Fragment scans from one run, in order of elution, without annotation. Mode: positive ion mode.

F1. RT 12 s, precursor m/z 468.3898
89.0564 147
109.0967 46
127.1049 125
133.0778 211
141.0797 40
149.0169 14
177.1010 74
283.1584 999
451.3336 318

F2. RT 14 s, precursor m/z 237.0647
98.9757 999
116.9675 56
116.9860 95
158.9950 540
159.0317 301
177.0073 147
177.0400 67
195.0381 99
219.0161 53
219.0537 157

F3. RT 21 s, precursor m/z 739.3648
155.0606 513
173.0694 503
217.0927 801
268.9800 258
345.1285 268
389.1612 444
433.1826 999
649.2667 584
693.2997 447
721.8027 251

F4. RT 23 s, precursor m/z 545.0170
135.0023 476
186.9899 171
217.0821 158
268.9980 228
299.0093 958
381.0042 166
381.0837 261
433.0092 123
463.0173 397
545.0186 999

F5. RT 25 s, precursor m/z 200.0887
56.9666 32
57.0722 72
98.9770 913
116.9863 68
140.0019 184
140.1085 25
158.9654 106
159.0326 66
177.0047 56
200.0885 999

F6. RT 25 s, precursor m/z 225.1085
73.0666 154
74.0698 134
104.9917 192
132.1095 69
164.9193 120
165.0024 42
165.0635 66
207.0993 47
208.1600 301
225.1113 999

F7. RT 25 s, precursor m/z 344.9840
104.9927 225
164.9785 15
180.9776 25
186.9893 11
227.0306 15
262.9808 999
263.1181 10
328.0822 50
328.2071 33
344.9847 823

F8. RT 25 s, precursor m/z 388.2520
89.0617 71
129.0536 77
133.0875 110
147.0657 82
177.1078 73
327.9790 77
327.9879 46
371.2289 632
371.3091 187
388.2468 999

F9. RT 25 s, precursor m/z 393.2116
149.0229 67
224.9735 25
229.1449 142
232.9477 26
311.1381 30
314.9619 30
331.1638 20
352.2007 32
375.1736 103
393.2068 999

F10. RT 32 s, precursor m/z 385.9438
181.0117 47
208.1617 102
212.9354 205
221.1430 157
284.1493 297
326.1592 999
327.0794 127
351.1852 330
351.2016 99
369.1202 203

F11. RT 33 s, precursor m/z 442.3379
57.0372 20
59.0508 109
117.0917 134
175.1346 122
233.1714 138
291.2269 39
407.2938 31
425.3091 864
425.3365 88
442.3377 999

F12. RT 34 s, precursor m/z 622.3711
219.1737 741
234.1387 37
236.1472 14
267.1162 30
387.1854 142
393.1911 15
404.2154 55
409.1582 181
501.9388 31
622.3790 999

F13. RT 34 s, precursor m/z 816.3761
105.0750 94
387.1794 999
388.1839 153
404.2014 646
413.1762 722
413.2018 103
430.2040 548
430.2280 126
692.0876 107
816.3782 135

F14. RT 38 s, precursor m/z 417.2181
102.1289 37
119.0867 692
120.0897 415
121.0941 149
133.0681 39
135.0795 40
136.0812 33
208.9636 79
400.2568 79
417.2191 999

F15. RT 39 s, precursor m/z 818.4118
105.0721 15
119.0860 105
135.0806 30
267.1239 15
281.1380 60
387.1797 256
404.2056 141
415.2118 999
432.2387 531
818.4083 237

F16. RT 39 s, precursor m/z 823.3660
409.1616 245
437.1920 999
823.3701 266

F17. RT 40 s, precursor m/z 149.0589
51.0258 70
53.0419 28
59.0508 14
61.0291 13
65.0412 70
77.0400 504
93.0331 32
105.0342 654
121.0284 74
149.0599 999

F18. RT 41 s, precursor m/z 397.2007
119.0862 908
149.0212 211
216.9484 364
234.9023 107
256.9602 702
262.1541 181
274.9750 286
380.2075 155
380.2231 209
397.1973 999

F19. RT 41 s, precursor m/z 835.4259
107.0872 15
421.2181 999
425.0775 23
437.1862 23

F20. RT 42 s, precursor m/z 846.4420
119.0856 101
135.0802 25
281.1386 53
295.1173 13
397.2017 15
415.2114 999
432.2374 543
846.4422 263

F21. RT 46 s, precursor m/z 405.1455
105.0702 350
106.0736 99
121.0644 149
122.0678 79
238.9158 67
267.1158 57
268.1278 107
332.1331 61
388.1866 999
405.1457 235

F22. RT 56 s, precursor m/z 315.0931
88.1163 279
98.9780 354
119.1096 194
136.9251 208
207.0284 256
223.0670 886
225.0498 267
256.9630 999
281.0452 299
298.2441 308

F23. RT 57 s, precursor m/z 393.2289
98.9855 145
149.0238 999
150.0247 310
216.9501 204
256.9617 259
279.1696 270
332.8637 168
358.0667 175
373.7284 134
375.9910 134

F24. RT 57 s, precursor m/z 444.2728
60.0918 37
102.1289 999
172.9438 51
175.9171 89
217.9601 171
277.9212 48
320.9862 52
384.2308 38
427.3091 60
444.2775 396

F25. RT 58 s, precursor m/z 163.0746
51.0256 68
53.0397 11
53.0448 15
77.0390 503
102.9642 31
102.9704 15
105.0346 999
147.0859 25
163.0750 616

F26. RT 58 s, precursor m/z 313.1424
65.0435 77
91.0555 999
121.0317 21
149.0238 925
186.8904 79
205.0867 316
295.2226 367
313.1418 339

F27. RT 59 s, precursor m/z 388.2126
89.0642 341
129.0557 582
131.0834 184
147.0679 413
241.1885 311
259.1925 258
353.3098 679
371.2240 453
371.3163 994
388.2152 999

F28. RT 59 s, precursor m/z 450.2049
119.0866 408
135.0877 58
165.0264 39
208.9527 73
354.2123 76
432.8784 31
432.9025 63
433.1750 999

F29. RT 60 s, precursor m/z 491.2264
59.0626 133
278.8970 96
293.0482 74
310.8876 178
324.8766 26
327.0112 182
377.3220 84
384.9585 254
412.8199 88
491.2292 999

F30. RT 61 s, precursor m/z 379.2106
98.9772 145
172.9455 204
214.9553 999
216.9334 102
232.9659 351
256.9655 411
257.0039 103
258.9492 187
258.9623 312
319.0056 133

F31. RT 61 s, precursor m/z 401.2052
59.0637 999
88.1156 273
93.0709 175
172.9464 143
214.9559 320
296.9578 438
340.9371 201
340.9579 201
341.0953 537
349.2786 271

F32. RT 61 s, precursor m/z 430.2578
87.8820 26
88.0819 26
88.1135 999
301.1665 150
407.3556 18
413.2829 56
430.2635 734

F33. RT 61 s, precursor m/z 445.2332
59.0613 172
102.1265 252
172.9436 66
278.9303 291
280.9505 42
280.9943 84
296.9910 601
384.9990 49
427.3676 52
445.2363 999

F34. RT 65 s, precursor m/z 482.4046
89.0592 124
133.0890 222
177.1086 173
223.0630 209
281.0506 246
283.0498 178
283.1747 999
429.0907 106
465.1116 110
465.3726 184

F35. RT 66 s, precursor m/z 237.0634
98.9755 999
99.0146 119
116.9691 278
158.9956 636
159.0332 269
177.0028 222
177.0447 91
195.0337 151
219.0213 152
219.0500 177

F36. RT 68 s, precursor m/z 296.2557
57.0719 20
121.0287 39
149.0225 999
166.0088 19
184.0139 13
205.0849 114
279.1586 163
279.1959 13
279.2322 18
296.2551 176

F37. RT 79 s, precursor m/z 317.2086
98.9762 79
136.9296 102
154.9295 84
196.9173 66
214.9606 65
230.2475 65
256.2660 47
256.9640 767
274.9728 274
317.2066 999

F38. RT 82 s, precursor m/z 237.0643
98.9761 999
116.9696 74
116.9843 53
158.9950 570
159.0331 347
177.0073 171
177.0396 65
177.0504 36
195.0350 86
219.0541 136

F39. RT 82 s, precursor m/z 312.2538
57.0712 58
89.0646 41
121.0647 139
149.0200 102
165.0935 71
183.1005 999
267.1346 47
295.1917 308
295.2243 41
312.2500 429

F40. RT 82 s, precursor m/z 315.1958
88.1130 131
98.9756 77
113.0594 999
194.9626 83
203.1439 131
212.1970 83
256.2679 73
256.9626 95
298.2772 101
315.1964 222

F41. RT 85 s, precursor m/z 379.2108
149.0235 165
172.9433 244
214.9548 999
232.9686 245
256.9652 358
257.0050 127
258.9481 161
274.9748 123
275.0105 140
276.9593 176

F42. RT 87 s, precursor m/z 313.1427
91.0550 720
149.0233 999
159.1081 203
205.0899 77
205.1025 192
295.0607 184
295.2377 92
313.1423 379

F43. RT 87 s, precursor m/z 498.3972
89.0616 45
133.0876 73
177.1144 38
292.9359 65
372.9644 49
372.9771 258
390.9772 38
403.0397 58
481.3698 720
498.3997 999

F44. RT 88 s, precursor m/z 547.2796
59.0630 118
119.0840 32
133.0836 27
291.2305 25
292.2365 20
404.2165 17
404.2264 29
443.1651 18
530.3783 221
547.2783 999

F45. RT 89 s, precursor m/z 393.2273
149.0223 999
150.0271 366
211.0421 54
227.0591 56
272.9460 185
334.1665 205
376.2743 290

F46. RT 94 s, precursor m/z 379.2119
149.0224 176
172.9429 102
214.9546 999
232.9650 225
256.9662 204
257.0017 96
258.9560 225
275.0121 163
276.9767 133
318.9925 57

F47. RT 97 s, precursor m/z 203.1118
83.0005 642
83.0156 116
101.0085 999
101.9543 89
119.0200 216
143.0212 88
143.0564 557
161.0287 121
161.0659 469
186.1224 80

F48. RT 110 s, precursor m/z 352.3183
81.0713 139
113.0662 131
128.1393 192
149.0276 113
224.2005 278
279.1013 155
299.2762 160
335.2732 311
335.2970 639
352.3207 999

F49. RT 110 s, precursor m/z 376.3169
181.9325 24
248.2197 79
256.9645 191
257.9706 57
274.9811 38
316.0029 63
316.1944 99
334.0223 86
358.3252 167
376.3205 999

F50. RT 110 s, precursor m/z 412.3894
59.0616 283
59.0730 103
88.1136 168
149.0217 182
325.2804 108
377.2333 116
395.2661 356
395.3901 89
412.3914 999

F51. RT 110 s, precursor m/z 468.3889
89.0571 52
127.1104 187
133.0876 830
283.1690 791
283.1847 372
451.3639 999
451.3760 235

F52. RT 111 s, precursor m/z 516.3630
86.0999 13
131.0085 15
327.2871 191
333.2943 70
457.2865 251
499.3683 31
516.3627 999

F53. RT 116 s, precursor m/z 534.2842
119.0858 260
133.0634 34
263.1292 59
383.1872 48
397.1660 37
397.2036 65
474.2680 82
475.2689 317
517.2604 999
534.2901 177

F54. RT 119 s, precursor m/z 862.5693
104.1084 13
131.1597 10
473.2697 137
510.3468 63
510.3673 20
516.3663 25
532.3374 999
533.3505 15
548.2892 10
758.3730 24

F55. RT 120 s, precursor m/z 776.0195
104.1079 68
184.0729 53
473.2623 143
492.3505 57
510.3538 606
532.3351 651
532.3807 17
533.3461 15
771.4194 22
776.0145 999

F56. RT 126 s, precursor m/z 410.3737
59.0629 325
113.1321 47
115.0761 38
149.0237 999
167.0341 112
261.1497 84
279.1597 70
393.2278 320
393.3202 83
410.3762 930

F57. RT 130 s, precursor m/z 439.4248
88.1132 717
214.9535 470
256.9643 260
274.9763 107
318.9675 110
319.2139 107
376.3181 152
379.2327 129
422.3566 173
439.4253 999

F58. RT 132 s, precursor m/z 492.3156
223.0635 188
251.0457 293
281.0515 298
299.0656 114
307.1111 371
355.0678 97
363.1740 812
419.2337 677
429.0899 118
475.2963 999

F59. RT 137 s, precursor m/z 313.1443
91.0554 774
91.1005 44
149.0231 999
205.0846 355
240.1282 54
252.9090 56
253.0066 74
277.2183 58
295.1957 60
295.2242 73

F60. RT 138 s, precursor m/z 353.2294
123.1131 13
233.0340 29
254.2249 24
256.9834 16
293.0678 35
318.2897 46
336.2108 22
336.2969 134
336.3219 17
353.2308 999

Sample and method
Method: reversed phase LC-QTOF
Material: lipid standards
Run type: standard
Title: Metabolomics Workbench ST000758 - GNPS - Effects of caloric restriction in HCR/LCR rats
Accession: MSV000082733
